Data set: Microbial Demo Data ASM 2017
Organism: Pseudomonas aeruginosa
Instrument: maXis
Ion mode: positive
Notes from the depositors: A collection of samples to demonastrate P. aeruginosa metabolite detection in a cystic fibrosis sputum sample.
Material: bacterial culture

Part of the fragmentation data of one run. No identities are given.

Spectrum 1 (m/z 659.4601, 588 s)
| m/e | RA |
| ---: | ---: |
| 118.0825 | 67 |
| 333.1420 | 66 |
| 353.2068 | 106 |
| 439.2071 | 310 |
| 495.2659 | 999 |
| 496.2665 | 102 |
| 547.3385 | 75 |
| 551.3269 | 701 |
| 552.3275 | 87 |
| 577.4540 | 79 |
| 599.4391 | 136 |
| 600.4398 | 88 |
| 607.3898 | 422 |
| 659.4611 | 505 |

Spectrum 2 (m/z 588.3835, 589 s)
| m/e | RA |
| ---: | ---: |
| 87.0474 | 118 |
| 95.8893 | 98 |
| 141.8442 | 96 |
| 199.1314 | 999 |
| 200.1311 | 139 |
| 216.1687 | 98 |
| 288.1973 | 114 |
| 358.1989 | 104 |
| 363.1673 | 101 |
| 413.2631 | 232 |
| 455.3318 | 108 |
| 467.2996 | 100 |
| 551.3194 | 116 |
| 588.3849 | 198 |

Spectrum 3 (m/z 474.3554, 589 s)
| m/e | RA |
| ---: | ---: |
| 109.0387 | 126 |
| 125.0963 | 122 |
| 137.0566 | 126 |
| 149.0201 | 179 |
| 172.1135 | 134 |
| 249.0680 | 391 |
| 250.1046 | 397 |
| 305.1323 | 273 |
| 361.1916 | 397 |
| 362.2315 | 310 |
| 363.2329 | 194 |
| 471.3246 | 130 |
| 472.3436 | 147 |
| 474.3574 | 999 |

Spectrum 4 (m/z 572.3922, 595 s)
| m/e | RA |
| ---: | ---: |
| 144.0760 | 180 |
| 164.1181 | 188 |
| 207.1028 | 267 |
| 220.1337 | 258 |
| 248.1235 | 253 |
| 266.1419 | 424 |
| 288.1193 | 180 |
| 371.2277 | 180 |
| 400.2576 | 289 |
| 512.3676 | 180 |
| 513.3711 | 410 |
| 553.2776 | 185 |
| 568.5742 | 191 |
| 572.3943 | 999 |

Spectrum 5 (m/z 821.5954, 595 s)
| m/e | RA |
| ---: | ---: |
| 86.1059 | 180 |
| 87.0474 | 160 |
| 165.1435 | 168 |
| 186.1197 | 212 |
| 336.1367 | 157 |
| 341.3211 | 157 |
| 344.2029 | 221 |
| 481.8109 | 183 |
| 551.5021 | 174 |
| 633.5716 | 174 |
| 633.6266 | 160 |
| 685.4330 | 273 |
| 818.6205 | 273 |
| 821.5956 | 999 |

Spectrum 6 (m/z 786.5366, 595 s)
| m/e | RA |
| ---: | ---: |
| 122.0945 | 109 |
| 124.0889 | 999 |
| 125.0830 | 281 |
| 126.0652 | 114 |
| 137.1089 | 136 |
| 157.0997 | 118 |
| 175.1299 | 285 |
| 229.1389 | 111 |
| 271.2198 | 109 |
| 281.0037 | 111 |
| 342.7955 | 112 |
| 653.3993 | 116 |
| 663.4571 | 136 |
| 786.5298 | 298 |

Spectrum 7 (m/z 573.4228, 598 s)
| m/e | RA |
| ---: | ---: |
| 132.1000 | 167 |
| 133.0853 | 193 |
| 140.0319 | 156 |
| 149.0628 | 185 |
| 177.0849 | 167 |
| 233.1773 | 170 |
| 247.1053 | 261 |
| 248.0925 | 245 |
| 359.2225 | 337 |
| 405.3152 | 167 |
| 461.3025 | 188 |
| 571.4694 | 211 |
| 571.5681 | 216 |
| 573.4258 | 999 |

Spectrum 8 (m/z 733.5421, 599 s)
| m/e | RA |
| ---: | ---: |
| 81.0702 | 65 |
| 117.0886 | 82 |
| 184.0713 | 116 |
| 223.8851 | 76 |
| 261.1817 | 67 |
| 350.1217 | 65 |
| 533.3992 | 73 |
| 589.5229 | 112 |
| 590.5222 | 109 |
| 591.5298 | 184 |
| 592.5484 | 97 |
| 593.3304 | 66 |
| 663.4457 | 93 |
| 733.5439 | 999 |

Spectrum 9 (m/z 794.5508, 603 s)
| m/e | RA |
| ---: | ---: |
| 117.0921 | 127 |
| 130.1595 | 617 |
| 131.1612 | 170 |
| 132.1035 | 266 |
| 197.0762 | 133 |
| 214.1332 | 147 |
| 551.3267 | 599 |
| 552.3245 | 313 |
| 607.3878 | 757 |
| 608.3934 | 155 |
| 609.4013 | 153 |
| 663.4493 | 999 |
| 664.4607 | 311 |
| 791.4863 | 200 |

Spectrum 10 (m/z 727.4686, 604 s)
| m/e | RA |
| ---: | ---: |
| 133.0862 | 31 |
| 200.1223 | 58 |
| 203.1281 | 107 |
| 319.2106 | 41 |
| 589.5174 | 45 |
| 664.4608 | 31 |
| 685.4344 | 999 |
| 686.4396 | 616 |
| 687.4433 | 155 |
| 688.4464 | 52 |
| 711.5696 | 37 |
| 712.5573 | 34 |
| 725.0066 | 32 |
| 727.4620 | 174 |

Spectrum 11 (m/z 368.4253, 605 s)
| m/e | RA |
| ---: | ---: |
| 83.0891 | 53 |
| 86.0965 | 60 |
| 109.0987 | 46 |
| 111.0781 | 44 |
| 127.1186 | 55 |
| 137.1368 | 43 |
| 184.1837 | 44 |
| 197.0544 | 48 |
| 248.8336 | 44 |
| 324.3244 | 137 |
| 325.3308 | 81 |
| 340.3740 | 59 |
| 349.3297 | 58 |
| 368.4239 | 999 |

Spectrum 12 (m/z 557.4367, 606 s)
| m/e | RA |
| ---: | ---: |
| 109.1028 | 43 |
| 161.0180 | 37 |
| 163.1516 | 42 |
| 193.0839 | 42 |
| 257.2638 | 40 |
| 318.2956 | 42 |
| 360.1913 | 65 |
| 375.0864 | 50 |
| 417.7870 | 40 |
| 457.2758 | 38 |
| 492.5204 | 40 |
| 517.2610 | 45 |
| 555.3907 | 56 |
| 557.4377 | 999 |

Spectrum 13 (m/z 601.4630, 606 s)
| m/e | RA |
| ---: | ---: |
| 89.0618 | 98 |
| 99.0784 | 73 |
| 100.0862 | 72 |
| 133.0861 | 140 |
| 164.1561 | 79 |
| 169.0440 | 88 |
| 198.1244 | 72 |
| 233.1096 | 75 |
| 240.1551 | 76 |
| 271.2488 | 75 |
| 397.2735 | 85 |
| 529.4025 | 85 |
| 599.4807 | 82 |
| 601.4647 | 999 |

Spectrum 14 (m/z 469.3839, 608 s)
| m/e | RA |
| ---: | ---: |
| 107.0875 | 56 |
| 132.1062 | 72 |
| 162.0487 | 52 |
| 175.1301 | 49 |
| 311.3000 | 71 |
| 355.0829 | 83 |
| 375.3555 | 52 |
| 400.7516 | 65 |
| 413.2035 | 54 |
| 415.9803 | 55 |
| 457.9344 | 57 |
| 466.5177 | 55 |
| 467.2012 | 80 |
| 469.3836 | 999 |

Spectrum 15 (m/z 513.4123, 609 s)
| m/e | RA |
| ---: | ---: |
| 172.1677 | 31 |
| 226.2082 | 26 |
| 239.1244 | 27 |
| 243.1467 | 28 |
| 249.1505 | 28 |
| 256.2664 | 75 |
| 258.1416 | 26 |
| 283.2273 | 31 |
| 376.7557 | 41 |
| 393.0613 | 28 |
| 457.2851 | 29 |
| 471.3215 | 29 |
| 511.3898 | 50 |
| 513.4119 | 999 |

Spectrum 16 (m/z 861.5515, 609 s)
| m/e | RA |
| ---: | ---: |
| 415.1756 | 999 |
| 416.1764 | 240 |
| 471.2369 | 838 |
| 472.2431 | 369 |
| 527.2987 | 872 |
| 528.3073 | 517 |
| 563.2269 | 227 |
| 581.2348 | 409 |
| 582.2352 | 172 |
| 619.2888 | 227 |
| 637.3004 | 173 |
| 675.3532 | 187 |
| 731.4146 | 182 |
| 861.5525 | 247 |

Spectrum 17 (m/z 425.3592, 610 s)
| m/e | RA |
| ---: | ---: |
| 135.1143 | 84 |
| 219.1423 | 41 |
| 227.0851 | 60 |
| 256.9835 | 45 |
| 283.1470 | 62 |
| 290.1476 | 46 |
| 291.1304 | 52 |
| 315.1179 | 52 |
| 319.3562 | 53 |
| 361.3546 | 47 |
| 418.4662 | 55 |
| 423.1927 | 53 |
| 423.3236 | 53 |
| 425.3588 | 999 |

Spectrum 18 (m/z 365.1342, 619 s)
| m/e | RA |
| ---: | ---: |
| 141.0520 | 716 |
| 157.0871 | 999 |
| 183.2031 | 661 |
| 199.9638 | 500 |
| 217.0988 | 513 |
| 247.0025 | 918 |
| 250.0643 | 945 |
| 252.8668 | 878 |
| 256.2638 | 716 |
| 324.3347 | 635 |
| 343.7896 | 635 |
| 352.8197 | 837 |
| 363.3222 | 688 |
| 365.1357 | 607 |

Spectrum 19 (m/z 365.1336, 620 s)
| m/e | RA |
| ---: | ---: |
| 137.0644 | 384 |
| 155.0629 | 370 |
| 159.9678 | 516 |
| 183.1900 | 377 |
| 184.1647 | 999 |
| 185.1426 | 370 |
| 186.1882 | 443 |
| 211.0922 | 384 |
| 221.1181 | 278 |
| 242.8489 | 357 |
| 312.8455 | 284 |
| 324.3364 | 324 |
| 338.3374 | 291 |
| 365.1315 | 337 |

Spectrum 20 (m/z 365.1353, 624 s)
| m/e | RA |
| ---: | ---: |
| 74.9922 | 514 |
| 96.9277 | 553 |
| 167.1680 | 310 |
| 183.1884 | 999 |
| 195.0478 | 582 |
| 195.1144 | 572 |
| 226.9506 | 427 |
| 239.8016 | 640 |
| 284.2945 | 786 |
| 288.8356 | 310 |
| 347.2156 | 669 |
| 349.3197 | 427 |
| 363.3342 | 514 |
| 365.1401 | 310 |

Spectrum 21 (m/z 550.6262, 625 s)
| m/e | RA |
| ---: | ---: |
| 111.1009 | 128 |
| 115.0730 | 132 |
| 117.0927 | 122 |
| 121.1017 | 130 |
| 143.0134 | 122 |
| 149.0233 | 176 |
| 221.1358 | 168 |
| 311.2917 | 141 |
| 327.7838 | 134 |
| 335.2144 | 139 |
| 420.2281 | 149 |
| 475.2866 | 182 |
| 548.3671 | 132 |
| 550.6255 | 999 |

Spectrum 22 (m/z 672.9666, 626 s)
| m/e | RA |
| ---: | ---: |
| 63.9381 | 531 |
| 87.0430 | 999 |
| 157.0881 | 872 |
| 203.1296 | 777 |
| 206.1377 | 579 |
| 225.1088 | 507 |
| 258.1635 | 579 |
| 299.2208 | 507 |
| 349.2525 | 507 |
| 371.2459 | 555 |
| 625.4003 | 507 |
| 669.9304 | 579 |
| 670.9356 | 841 |
| 671.4272 | 547 |

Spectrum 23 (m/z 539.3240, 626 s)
| m/e | RA |
| ---: | ---: |
| 233.8111 | 56 |
| 281.2892 | 97 |
| 282.2783 | 174 |
| 371.1615 | 153 |
| 372.1620 | 96 |
| 441.2148 | 349 |
| 442.2155 | 75 |
| 497.2787 | 999 |
| 498.2155 | 53 |
| 498.2804 | 468 |
| 499.2792 | 76 |
| 500.2742 | 56 |
| 537.3162 | 95 |
| 539.3225 | 306 |

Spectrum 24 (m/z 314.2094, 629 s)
| m/e | RA |
| ---: | ---: |
| 78.8816 | 168 |
| 117.0603 | 136 |
| 132.0490 | 155 |
| 146.0596 | 382 |
| 147.0662 | 220 |
| 162.0572 | 134 |
| 175.0609 | 999 |
| 177.0686 | 153 |
| 186.0525 | 360 |
| 188.0716 | 216 |
| 189.0812 | 175 |
| 194.0017 | 132 |
| 312.3590 | 179 |
| 314.2072 | 280 |

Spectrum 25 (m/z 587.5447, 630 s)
| m/e | RA |
| ---: | ---: |
| 123.1157 | 158 |
| 184.8975 | 150 |
| 188.0153 | 189 |
| 199.1363 | 168 |
| 242.1551 | 160 |
| 284.2680 | 148 |
| 319.3376 | 155 |
| 406.1940 | 171 |
| 414.2627 | 160 |
| 445.3784 | 148 |
| 519.3685 | 148 |
| 525.4343 | 150 |
| 585.4884 | 259 |
| 587.5414 | 999 |

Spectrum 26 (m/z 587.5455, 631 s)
| m/e | RA |
| ---: | ---: |
| 80.9448 | 122 |
| 107.0094 | 120 |
| 131.0732 | 116 |
| 162.0538 | 120 |
| 165.0103 | 118 |
| 184.8884 | 118 |
| 252.9676 | 143 |
| 283.2669 | 130 |
| 311.3072 | 130 |
| 389.3567 | 126 |
| 476.3490 | 134 |
| 585.4047 | 168 |
| 585.4828 | 157 |
| 587.5403 | 999 |

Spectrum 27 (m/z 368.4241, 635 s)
| m/e | RA |
| ---: | ---: |
| 175.0677 | 60 |
| 176.0633 | 54 |
| 183.1856 | 87 |
| 207.9363 | 48 |
| 213.1195 | 48 |
| 214.2121 | 51 |
| 322.3122 | 72 |
| 324.3270 | 169 |
| 325.3237 | 98 |
| 329.1180 | 52 |
| 333.7359 | 64 |
| 351.4029 | 45 |
| 352.8055 | 49 |
| 368.4232 | 999 |

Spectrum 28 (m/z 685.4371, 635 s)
| m/e | RA |
| ---: | ---: |
| 87.0475 | 94 |
| 88.0482 | 94 |
| 115.1118 | 90 |
| 137.0602 | 102 |
| 144.1096 | 90 |
| 175.1329 | 150 |
| 203.1260 | 97 |
| 452.3126 | 90 |
| 495.2697 | 127 |
| 503.3185 | 114 |
| 527.1924 | 91 |
| 574.3249 | 92 |
| 683.4357 | 259 |
| 685.4363 | 999 |

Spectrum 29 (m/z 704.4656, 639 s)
| m/e | RA |
| ---: | ---: |
| 157.1224 | 527 |
| 175.1357 | 185 |
| 206.1407 | 337 |
| 255.1570 | 182 |
| 273.2071 | 197 |
| 316.7078 | 295 |
| 337.8699 | 222 |
| 390.2482 | 192 |
| 472.3275 | 185 |
| 563.5034 | 285 |
| 564.5034 | 330 |
| 701.4965 | 562 |
| 702.5076 | 769 |
| 704.4636 | 999 |

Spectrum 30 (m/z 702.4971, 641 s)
| m/e | RA |
| ---: | ---: |
| 99.0805 | 450 |
| 109.0866 | 395 |
| 157.1023 | 425 |
| 158.1183 | 401 |
| 177.1203 | 999 |
| 215.1604 | 512 |
| 244.1653 | 722 |
| 247.8351 | 475 |
| 303.2072 | 419 |
| 318.2107 | 425 |
| 563.5052 | 629 |
| 589.4952 | 407 |
| 698.8465 | 413 |
| 699.4745 | 518 |
